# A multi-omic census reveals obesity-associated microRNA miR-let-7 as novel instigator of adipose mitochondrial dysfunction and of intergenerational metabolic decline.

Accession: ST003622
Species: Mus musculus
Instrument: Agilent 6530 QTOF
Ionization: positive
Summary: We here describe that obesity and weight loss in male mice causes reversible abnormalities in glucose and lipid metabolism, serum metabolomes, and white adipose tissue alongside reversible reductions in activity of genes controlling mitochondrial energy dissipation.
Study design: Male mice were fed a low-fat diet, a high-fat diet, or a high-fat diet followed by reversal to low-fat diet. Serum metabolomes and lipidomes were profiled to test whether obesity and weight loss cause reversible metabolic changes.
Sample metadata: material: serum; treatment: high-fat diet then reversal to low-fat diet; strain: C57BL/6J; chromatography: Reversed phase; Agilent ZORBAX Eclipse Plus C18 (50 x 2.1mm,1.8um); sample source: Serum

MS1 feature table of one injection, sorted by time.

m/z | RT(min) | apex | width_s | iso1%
145.081 | 8.34 | 8.8e2 | 3 | -
380.334 | 8.34 | 8.3e2 | 4 | -
416.271 | 8.34 | 7.5e2 | 2 | -
422.321 | 8.34 | 7.3e2 | 2 | -
186.007 | 8.34 | 7.3e2 | 1 | -
174.938 | 8.34 | 7.1e2 | 4 | -
182.190 | 8.35 | 2.8e3 | 2 | -
575.124 | 8.35 | 1.6e3 | 3 | -
378.900 | 8.35 | 1.3e3 | 8 | -
331.212 | 8.35 | 1.1e3 | 3 | -
460.287 | 8.35 | 1.0e3 | 4 | -
465.251 | 8.35 | 1.0e3 | 3 | -
438.377 | 8.35 | 7.3e2 | 2 | -
331.207 | 8.35 | 1.2e3 | 3 | -
342.374 | 8.36 | 4.3e3 | 2 | 27
274.274 | 8.36 | 2.8e3 | 2 | -
304.303 | 8.36 | 2.6e3 | 1 | -
290.269 | 8.36 | 1.3e3 | 2 | -
478.326 | 8.36 | 1.1e3 | 2 | -
332.332 | 8.36 | 2.0e3 | 2 | -
298.350 | 8.36 | 1.3e3 | 4 | -
270.314 | 8.36 | 1.0e3 | 2 | -
402.360 | 8.37 | 1.3e3 | 1 | -
118.087 | 8.38 | 1.6e3 | 4 | -
915.413 | 8.39 | 8.9e2 | 15 | -
430.386 | 8.40 | 1.2e3 | 2 | -
567.309 | 8.40 | 7.4e2 | 2 | -
312.362 | 8.40 | 1.2e3 | 3 | -
114.067 | 8.41 | 1.4e3 | 8 | -
140.068 | 8.41 | 7.7e2 | 5 | -
459.275 | 8.42 | 1.0e3 | 5 | -
388.393 | 8.43 | 2.2e3 | 2 | -
276.166 | 8.43 | 1.3e3 | 5 | -
294.177 | 8.43 | 9.1e2 | 6 | -
150.026 | 8.43 | 1.3e3 | 9 | -
335.221 | 8.44 | 9.6e2 | 4 | -
195.122 | 8.44 | 8.8e2 | 4 | -
901.423 | 8.44 | 7.3e2 | 15 | -
473.265 | 8.45 | 8.7e2 | 3 | -
314.282 | 8.45 | 7.8e2 | 2 | -
392.287 | 8.45 | 7.4e2 | 10 | -
422.325 | 8.45 | 1.9e3 | 15 | -
145.079 | 8.45 | 1.2e3 | 3 | -
894.485 | 8.45 | 1.1e3 | 22 | -
448.352 | 8.45 | 8.8e2 | 6 | -
471.268 | 8.45 | 8.3e2 | 3 | -
766.531 | 8.45 | 8.0e2 | 13 | -
149.122 | 8.45 | 8.0e2 | 9 | -
394.350 | 8.45 | 7.4e2 | 4 | -
645.472 | 8.46 | 7.5e2 | 9 | -
391.285 | 8.46 | 1.6e3 | 7 | -
435.323 | 8.46 | 9.7e2 | 4 | -
441.530 | 8.46 | 7.7e2 | 3 | -
941.701 | 8.47 | 7.5e2 | 23 | -
860.611 | 8.47 | 2.6e3 | 25 | -
257.303 | 8.47 | 8.8e2 | 6 | -
100.156 | 8.48 | 1.1e3 | 5 | -
448.346 | 8.48 | 7.9e2 | 2 | -
71.086 | 8.49 | 3.7e3 | 62 | 8
143.033 | 8.49 | 9.9e2 | 11 | -
861.621 | 8.49 | 7.7e2 | 4 | -
261.135 | 8.50 | 7.1e2 | 5 | -
273.166 | 8.50 | 6.9e2 | 10 | -
293.174 | 8.51 | 3.9e3 | 60 | -
447.346 | 8.51 | 2.5e3 | 20 | -
703.480 | 8.51 | 1.2e3 | 7 | -
485.191 | 8.51 | 1.1e3 | 5 | -
242.929 | 8.51 | 8.6e2 | 2 | -
417.302 | 8.51 | 2.1e3 | 3 | 29
455.299 | 8.51 | 2.0e3 | 8 | 43
458.284 | 8.51 | 1.9e3 | 4 | -
509.281 | 8.51 | 7.7e2 | 8 | -
167.032 | 8.51 | 7.0e2 | 8 | -
417.298 | 8.52 | 1.9e3 | 51 | 31
294.182 | 8.52 | 1.0e3 | 12 | -
426.309 | 8.52 | 9.0e2 | 9 | -
509.290 | 8.52 | 8.4e2 | 7 | -
473.276 | 8.52 | 7.4e2 | 3 | -
623.452 | 8.52 | 7.0e2 | 8 | -
229.271 | 8.52 | 8.9e2 | 5 | -
304.303 | 8.52 | 7.5e2 | 12 | -
377.232 | 8.52 | 7.0e2 | 2 | -
145.115 | 8.53 | 8.7e2 | 5 | -
678.472 | 8.53 | 7.7e2 | 12 | 70
122.096 | 8.54 | 9.4e2 | 3 | -
158.152 | 8.54 | 8.4e2 | 7 | -
900.453 | 8.54 | 7.2e2 | 2 | -
722.506 | 8.55 | 8.7e2 | 10 | -
426.307 | 8.55 | 8.0e2 | 2 | -
271.186 | 8.56 | 1.6e3 | 4 | -
276.168 | 8.56 | 1.4e3 | 19 | -
352.339 | 8.56 | 9.5e2 | 15 | -
195.127 | 8.56 | 8.2e2 | 5 | -
601.440 | 8.56 | 7.9e2 | 11 | -
480.235 | 8.57 | 1.3e3 | 14 | -
249.208 | 8.57 | 1.1e3 | 2 | -
182.193 | 8.57 | 9.6e2 | 3 | -
703.480 | 8.57 | 7.8e2 | 5 | -
974.818 | 8.57 | 7.0e2 | 5 | -
227.125 | 8.57 | 1.4e3 | 20 | -
249.205 | 8.57 | 1.1e3 | 4 | -
294.177 | 8.57 | 9.3e2 | 4 | -
261.132 | 8.57 | 8.1e2 | 5 | -
915.411 | 8.57 | 7.0e2 | 5 | -
943.992 | 8.58 | 9.3e2 | 18 | -
471.268 | 8.58 | 9.1e2 | 2 | -
997.697 | 8.58 | 8.7e2 | 17 | -
900.439 | 8.58 | 7.8e2 | 4 | -
974.805 | 8.58 | 7.6e2 | 9 | -
150.028 | 8.59 | 1.2e3 | 9 | -
501.164 | 8.59 | 1.2e3 | 11 | -
766.519 | 8.59 | 9.5e2 | 4 | -
435.338 | 8.59 | 8.8e2 | 6 | -
406.201 | 8.59 | 1.8e3 | 4 | -
810.555 | 8.59 | 7.0e2 | 13 | -
100.184 | 8.59 | 6.9e2 | 5 | -
443.307 | 8.60 | 1.8e3 | 15 | -
861.609 | 8.60 | 9.6e2 | 15 | -
135.003 | 8.60 | 8.5e2 | 5 | -
128.151 | 8.60 | 7.9e2 | 19 | -
329.194 | 8.60 | 7.2e2 | 3 | -
485.194 | 8.60 | 1.1e3 | 7 | -
406.207 | 8.61 | 1.5e3 | 3 | -
424.490 | 8.61 | 8.4e2 | 2 | -
923.006 | 8.61 | 1.1e3 | 7 | -
557.418 | 8.61 | 8.0e2 | 7 | -
425.350 | 8.61 | 7.1e2 | 3 | -
85.101 | 8.62 | 2.7e3 | 67 | -
242.925 | 8.62 | 1.1e3 | 13 | -
363.213 | 8.62 | 7.5e2 | 5 | -
455.294 | 8.62 | 1.6e3 | 2 | -
443.309 | 8.63 | 1.6e3 | 2 | -
274.274 | 8.63 | 9.5e2 | 18 | -
455.301 | 8.63 | 2.1e3 | 3 | -
941.707 | 8.63 | 6.9e2 | 6 | -
435.332 | 8.64 | 8.5e2 | 7 | -
473.269 | 8.64 | 7.7e2 | 3 | -
57.071 | 8.65 | 1.5e3 | 26 | -
861.615 | 8.65 | 1.1e3 | 5 | -
448.349 | 8.65 | 9.9e2 | 16 | -
722.500 | 8.65 | 9.2e2 | 5 | -
261.132 | 8.65 | 9.2e2 | 4 | -
239.153 | 8.65 | 6.9e2 | 3 | -
59.061 | 8.65 | 1.3e3 | 2 | -
273.167 | 8.65 | 8.0e2 | 9 | -
150.025 | 8.66 | 9.5e2 | 6 | -
770.856 | 8.66 | 8.5e2 | 5 | -
685.440 | 8.66 | 7.5e2 | 5 | -
983.713 | 8.66 | 9.7e2 | 26 | -
766.525 | 8.66 | 8.3e2 | 2 | -
810.555 | 8.66 | 7.9e2 | 9 | -
195.122 | 8.66 | 6.9e2 | 4 | -
182.189 | 8.67 | 1.2e3 | 6 | -
430.913 | 8.67 | 1.8e3 | 6 | -
145.113 | 8.67 | 1.0e3 | 4 | -
459.280 | 8.67 | 8.9e2 | 20 | -
332.327 | 8.67 | 7.0e2 | 2 | -
147.078 | 8.68 | 8.5e2 | 4 | -
284.331 | 8.68 | 8.3e2 | 2 | -
294.180 | 8.68 | 9.3e2 | 8 | -
391.285 | 8.69 | 1.5e3 | 10 | -
100.155 | 8.69 | 1.3e3 | 11 | -
999.687 | 8.69 | 9.0e2 | 25 | -
984.714 | 8.69 | 7.1e2 | 34 | -
480.238 | 8.70 | 1.4e3 | 7 | -
663.452 | 8.70 | 1.4e3 | 19 | 50
405.299 | 8.70 | 1.3e3 | 24 | -
426.313 | 8.70 | 7.4e2 | 6 | -
121.138 | 8.71 | 1.0e3 | 3 | -
998.696 | 8.71 | 8.1e2 | 8 | -
227.127 | 8.72 | 1.6e3 | 10 | -
923.021 | 8.72 | 8.5e2 | 2 | -
447.343 | 8.72 | 2.2e3 | 4 | -
498.896 | 8.73 | 1.3e3 | 6 | -
257.302 | 8.73 | 8.7e2 | 9 | -
438.502 | 8.73 | 8.3e2 | 4 | -
422.323 | 8.73 | 1.9e3 | 7 | -
455.302 | 8.74 | 2.0e3 | 2 | -
294.935 | 8.74 | 9.8e2 | 4 | -
327.381 | 8.75 | 3.7e3 | 8 | 16
997.700 | 8.75 | 8.2e2 | 3 | -
352.343 | 8.75 | 9.8e2 | 2 | -
360.340 | 8.75 | 7.1e2 | 4 | -
468.417 | 8.76 | 2.7e3 | 5 | -
383.202 | 8.76 | 1.5e3 | 5 | -
452.391 | 8.76 | 7.0e2 | 2 | -
678.480 | 8.76 | 7.7e2 | 13 | -
369.292 | 8.76 | 7.2e2 | 2 | -
145.112 | 8.77 | 1.0e3 | 5 | -
861.609 | 8.77 | 9.1e2 | 4 | -
540.442 | 8.77 | 7.4e2 | 8 | -
294.177 | 8.77 | 9.2e2 | 9 | -
434.194 | 8.77 | 7.1e2 | 7 | -
383.198 | 8.78 | 7.1e2 | 2 | -
342.373 | 8.78 | 1.4e3 | 2 | -
368.422 | 8.78 | 1.1e3 | 5 | -
838.834 | 8.78 | 8.7e2 | 4 | -
406.200 | 8.79 | 1.5e3 | 9 | -
997.682 | 8.79 | 1.1e3 | 7 | -
150.026 | 8.79 | 1.1e3 | 37 | -
